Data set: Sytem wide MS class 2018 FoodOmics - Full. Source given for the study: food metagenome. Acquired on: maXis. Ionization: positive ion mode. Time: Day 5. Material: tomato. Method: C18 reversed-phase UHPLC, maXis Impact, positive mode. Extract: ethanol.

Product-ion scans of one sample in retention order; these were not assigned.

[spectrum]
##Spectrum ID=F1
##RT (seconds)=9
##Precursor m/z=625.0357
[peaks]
* 289.9426  10
* 331.9545  14
* 351.9585  11
* 393.9706  30
* 413.9766  21
* 415.9733  19
* 455.9865  23
* 475.9933  30
* 477.9893  50
* 540.0055  116
* 541.0084  16
* 558.0170  42
* 622.0286  999
* 623.0319  179

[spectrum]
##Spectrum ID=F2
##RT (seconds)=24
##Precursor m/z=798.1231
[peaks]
* 160.0759  999
* 161.0792  122
* 177.1027  188
* 178.1059  25
* 622.0285  209
* 623.0298  34

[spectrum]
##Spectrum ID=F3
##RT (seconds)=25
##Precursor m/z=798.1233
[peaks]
* 160.0758  999
* 161.0787  117
* 177.1021  169
* 178.1049  23
* 622.0282  188
* 623.0291  34

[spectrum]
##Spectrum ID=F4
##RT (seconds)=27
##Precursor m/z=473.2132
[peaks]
* 130.0488  36
* 136.0587  56
* 152.0575  254
* 153.0583  46
* 160.0756  999
* 161.0817  76
* 166.0715  302
* 177.1038  97
* 229.1203  56
* 361.1631  98

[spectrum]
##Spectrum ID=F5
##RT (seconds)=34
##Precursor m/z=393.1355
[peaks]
* 215.0171  125
* 231.0599  52
* 231.0860  249
* 335.1324  150
* 393.1361  999

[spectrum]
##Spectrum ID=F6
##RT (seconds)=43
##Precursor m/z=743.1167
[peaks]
* 105.0700  117
* 122.0951  119
* 622.0296  999
* 623.0314  174
* 624.0339  46

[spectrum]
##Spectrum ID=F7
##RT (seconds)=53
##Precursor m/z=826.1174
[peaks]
* 146.0609  17
* 188.0708  261
* 189.0747  35
* 205.0967  108
* 206.0997  26
* 540.0079  17
* 622.0286  999
* 623.0306  149
* 624.0313  21

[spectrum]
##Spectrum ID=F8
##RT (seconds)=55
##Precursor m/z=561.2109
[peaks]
* 146.0583  107
* 159.0925  59
* 188.0708  999
* 189.0747  95
* 205.0961  180
* 206.0950  25

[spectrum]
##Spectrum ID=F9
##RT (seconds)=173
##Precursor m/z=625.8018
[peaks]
* 245.9375  16
* 287.9456  11
* 289.9427  16
* 331.9531  18
* 333.9496  11
* 379.1050  12
* 393.9712  33
* 394.9765  11
* 413.9744  26
* 414.9769  13
* 415.9734  21
* 455.9856  32
* 456.9896  17
* 475.9965  35
* 476.9993  16
* 477.9893  60
* 478.9936  20
* 540.0062  102
* 541.0085  120
* 542.0121  10
* 558.0161  50
* 559.0192  30
* 622.0282  470
* 623.0314  999
* 624.0319  176

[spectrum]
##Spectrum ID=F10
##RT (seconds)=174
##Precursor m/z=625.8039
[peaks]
* 245.9338  12
* 247.9342  10
* 287.9520  13
* 289.9425  18
* 331.9522  24
* 332.9510  10
* 393.9691  44
* 394.9732  11
* 413.9780  18
* 414.9727  11
* 415.9703  26
* 416.9770  15
* 455.9891  35
* 456.9953  13
* 457.9824  15
* 475.9927  33
* 476.9950  18
* 477.9889  54
* 478.9923  33
* 540.0047  88
* 541.0105  89
* 558.0173  48
* 559.0203  27
* 622.0284  509
* 623.0320  999
* 624.0336  178

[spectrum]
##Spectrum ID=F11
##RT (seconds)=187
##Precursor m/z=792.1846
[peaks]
* 129.0531  83
* 163.0407  73
* 207.1383  150
* 227.1277  139
* 303.0532  208
* 304.0541  98
* 325.0359  73
* 331.0990  251
* 334.0641  88
* 409.1846  843
* 410.1903  115
* 411.1637  376
* 427.1285  187
* 466.1071  74
* 487.0835  155
* 518.1577  157
* 518.6624  95
* 599.1716  78
* 633.1409  999
* 634.1504  229
* 649.1213  92

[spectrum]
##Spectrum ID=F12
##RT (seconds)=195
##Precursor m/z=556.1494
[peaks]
* 141.1026  47
* 153.0188  999
* 252.1383  49
* 273.0753  314
* 274.0796  88
* 292.1659  65
* 300.1574  83
* 349.1870  44
* 553.2466  111
* 554.2606  70

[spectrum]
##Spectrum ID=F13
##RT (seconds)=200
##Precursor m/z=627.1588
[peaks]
* 319.0429  375
* 320.0468  78
* 360.1937  49
* 395.9704  42
* 478.9802  42
* 541.0165  81
* 542.0125  161
* 560.0238  108
* 622.0212  45
* 623.0338  141
* 624.0339  999
* 625.0358  152

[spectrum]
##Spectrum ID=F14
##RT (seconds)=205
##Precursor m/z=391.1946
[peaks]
* 229.1400  121
* 391.1956  999

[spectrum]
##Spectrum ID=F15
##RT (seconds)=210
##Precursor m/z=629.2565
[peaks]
* 127.0378  59
* 145.0524  42
* 146.0594  49
* 153.0208  53
* 221.1277  61
* 247.1058  56
* 249.0619  50
* 289.0736  221
* 303.0928  46
* 319.0454  999
* 320.0486  149
* 321.0508  50
* 383.1592  45
* 629.2504  49

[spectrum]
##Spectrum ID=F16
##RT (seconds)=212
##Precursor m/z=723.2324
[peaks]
* 145.0522  27
* 153.0192  54
* 207.1009  26
* 227.0538  36
* 251.0937  26
* 269.1109  22
* 271.0415  212
* 272.0448  30
* 273.0779  37
* 329.1208  53
* 371.1682  402
* 372.1713  88
* 373.1119  999
* 374.1160  161
* 375.1161  32
* 379.1022  25

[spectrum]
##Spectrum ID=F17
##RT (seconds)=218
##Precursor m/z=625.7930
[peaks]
* 393.9707  37
* 413.9762  29
* 415.9755  28
* 455.9873  32
* 457.2071  181
* 457.7072  88
* 458.2070  38
* 475.9925  40
* 477.9895  55
* 478.9909  30
* 535.7617  386
* 536.2638  217
* 536.7635  86
* 537.2632  27
* 540.0070  94
* 541.0102  83
* 544.7683  36
* 545.2665  29
* 558.0168  49
* 559.0204  32
* 592.3848  48
* 616.7863  69
* 617.2937  40
* 617.7871  28
* 622.0284  553
* 623.0316  999
* 624.0349  156
* 625.7920  75

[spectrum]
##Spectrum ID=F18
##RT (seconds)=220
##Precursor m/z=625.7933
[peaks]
* 311.9459  10
* 329.9586  11
* 331.9519  24
* 333.9491  14
* 351.9603  17
* 393.9684  45
* 394.9726  16
* 413.9741  14
* 415.9721  33
* 455.9886  28
* 457.2039  17
* 457.7081  16
* 457.9884  12
* 475.9954  30
* 476.9952  16
* 477.9912  46
* 478.9911  24
* 535.7640  34
* 536.2654  19
* 540.0060  119
* 541.0099  86
* 542.0048  17
* 558.0150  42
* 559.0157  27
* 616.7897  13
* 622.0291  499
* 623.0325  999
* 624.0338  156

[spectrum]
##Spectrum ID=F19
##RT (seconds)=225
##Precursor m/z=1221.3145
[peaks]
* 129.0546  20
* 147.0654  23
* 303.0502  999
* 304.0536  153
* 305.0557  25
* 465.1039  152
* 466.1078  36
* 611.1609  26
* 612.1660  11

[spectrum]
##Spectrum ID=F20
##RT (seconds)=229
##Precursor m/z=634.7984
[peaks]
* 85.0291  52
* 127.0382  71
* 145.0488  80
* 161.1317  63
* 255.2109  65
* 273.2206  42
* 430.3304  54
* 457.2052  438
* 457.7082  215
* 458.2094  64
* 535.7606  999
* 536.2623  592
* 536.7642  234
* 537.2649  53
* 544.7640  66
* 545.2697  69
* 545.7690  41
* 592.3845  164
* 593.3865  55
* 610.3965  107
* 611.4016  38
* 616.7870  176
* 617.2904  165
* 617.7932  45
* 625.7936  219
* 626.2965  185
* 626.7988  64
* 633.1428  93

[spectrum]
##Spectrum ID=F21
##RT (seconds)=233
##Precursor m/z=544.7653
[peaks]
* 85.0286  37
* 97.0291  25
* 115.0377  22
* 127.0400  28
* 145.0492  45
* 147.1171  24
* 161.1323  81
* 255.2103  89
* 273.2215  47
* 430.3328  89
* 431.3311  37
* 435.2796  22
* 448.3411  106
* 449.3446  32
* 457.2064  517
* 457.7076  335
* 458.2122  87
* 458.7131  23
* 469.7424  30
* 512.2401  34
* 526.7513  51
* 527.2548  50
* 527.7556  21
* 535.7617  999
* 536.2628  659
* 536.7638  240
* 537.2625  55
* 544.7653  113

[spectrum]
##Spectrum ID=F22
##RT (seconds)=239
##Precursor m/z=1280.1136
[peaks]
* 145.0494  12
* 163.0599  11
* 273.2207  11
* 412.3222  11
* 472.3448  15
* 592.3851  12
* 652.4067  18
* 814.4605  10
* 1030.5242  38
* 1031.5259  21
* 1048.5348  27
* 1049.5345  16
* 1090.5433  40
* 1091.5480  19
* 1108.5583  14
* 1109.5599  10
* 1210.5892  216
* 1211.5909  136
* 1212.5930  51
* 1213.5961  16
* 1270.6082  999
* 1271.6116  669
* 1272.6150  280
* 1273.6171  88
* 1274.6198  22

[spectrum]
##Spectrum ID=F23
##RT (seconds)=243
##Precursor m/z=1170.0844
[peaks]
* 127.0395  32
* 133.0504  33
* 145.0491  85
* 163.0602  105
* 255.2118  100
* 259.0829  31
* 273.2220  191
* 274.2227  43
* 295.1026  95
* 325.1125  66
* 414.3371  119
* 415.3275  55
* 432.3489  193
* 433.3477  63
* 435.2743  58
* 594.3994  68
* 595.4044  35
* 652.4000  32
* 1030.5216  45
* 1031.5256  33
* 1032.5376  596
* 1033.5385  285
* 1034.5450  111
* 1035.5487  48
* 1050.5486  999
* 1051.5519  501
* 1052.5498  166
* 1053.5608  65

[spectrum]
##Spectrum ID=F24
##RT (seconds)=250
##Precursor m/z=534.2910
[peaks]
* 85.0279  44
* 115.0373  54
* 127.0385  65
* 136.0765  216
* 145.0484  122
* 161.1317  144
* 162.1340  39
* 163.0402  48
* 163.0597  49
* 231.0559  42
* 243.1012  198
* 255.2098  179
* 270.2469  77
* 273.2214  96
* 287.1258  186
* 414.3369  195
* 430.3300  52
* 432.3478  69
* 435.2770  75
* 456.7073  40
* 457.2068  999
* 457.7076  340
* 458.2055  78
* 525.7518  178
* 526.2576  92
* 526.7540  64
* 527.7641  662
* 528.2612  324

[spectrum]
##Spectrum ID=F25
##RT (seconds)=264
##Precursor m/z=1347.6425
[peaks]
* 133.0502  16
* 145.0502  19
* 163.0608  35
* 259.0806  15
* 273.2215  37
* 295.1027  67
* 296.1045  10
* 325.1142  36
* 399.3269  19
* 401.3415  15
* 413.3058  25
* 414.3097  12
* 415.3211  999
* 416.3247  298
* 417.3347  148
* 418.3382  32
* 419.3494  11
* 457.1548  14
* 577.3740  150
* 578.3774  59
* 579.3860  44
* 580.3907  12
* 709.4161  16
* 739.4276  23
* 871.4672  14
* 901.4800  13
* 1033.5237  22
* 1034.5234  13

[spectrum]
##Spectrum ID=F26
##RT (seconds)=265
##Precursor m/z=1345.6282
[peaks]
* 133.0499  15
* 145.0487  21
* 163.0606  48
* 259.0809  14
* 273.2213  29
* 295.1025  63
* 325.1142  32
* 401.3413  43
* 413.3047  16
* 415.3210  999
* 416.3244  277
* 417.3328  93
* 418.3377  18
* 419.3501  23
* 457.1550  13
* 577.3738  133
* 578.3771  46
* 579.3849  23
* 709.4168  14
* 739.4256  16
* 871.4684  12
* 901.4761  11
* 1033.5200  15

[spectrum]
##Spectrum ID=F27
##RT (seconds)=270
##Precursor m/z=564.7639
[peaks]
* 97.0280  37
* 126.0904  65
* 145.0493  70
* 154.0854  435
* 155.0902  32
* 156.1028  69
* 161.1317  184
* 163.0570  37
* 255.2107  145
* 273.2188  43
* 446.3261  47
* 457.2066  599
* 457.7068  257
* 458.2020  48
* 458.7209  37
* 471.2224  35
* 488.3363  88
* 506.7398  103
* 507.2423  59
* 534.7542  353
* 535.2538  180
* 535.7570  114
* 543.7587  999
* 544.2595  506
* 544.7617  217
* 545.2609  54
* 555.7653  34
* 564.7631  716

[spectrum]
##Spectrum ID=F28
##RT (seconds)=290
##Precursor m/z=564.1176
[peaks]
* 147.0438  243
* 148.0489  68
* 153.0185  400
* 154.0217  60
* 273.0766  999
* 274.0790  168
* 287.0262  73
* 289.0502  86
* 295.0573  301
* 303.0524  91
* 305.0379  92
* 311.0248  67
* 323.0419  82
* 329.0326  210
* 330.0347  55
* 347.0437  445
* 348.0419  55
* 365.0561  374
* 366.0622  61
* 519.2573  89
* 559.0886  45

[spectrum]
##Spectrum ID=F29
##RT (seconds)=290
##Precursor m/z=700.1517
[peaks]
* 147.0453  105
* 153.0183  168
* 273.0750  999
* 274.0782  265
* 275.0807  45
* 311.0239  103
* 329.0332  67
* 347.0438  290
* 365.0535  220
* 539.1027  67
* 541.0739  51
* 583.0908  80
* 601.1068  80
* 602.0988  86

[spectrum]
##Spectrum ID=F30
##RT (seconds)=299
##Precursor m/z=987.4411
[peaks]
* 85.0300  28
* 987.4413  999
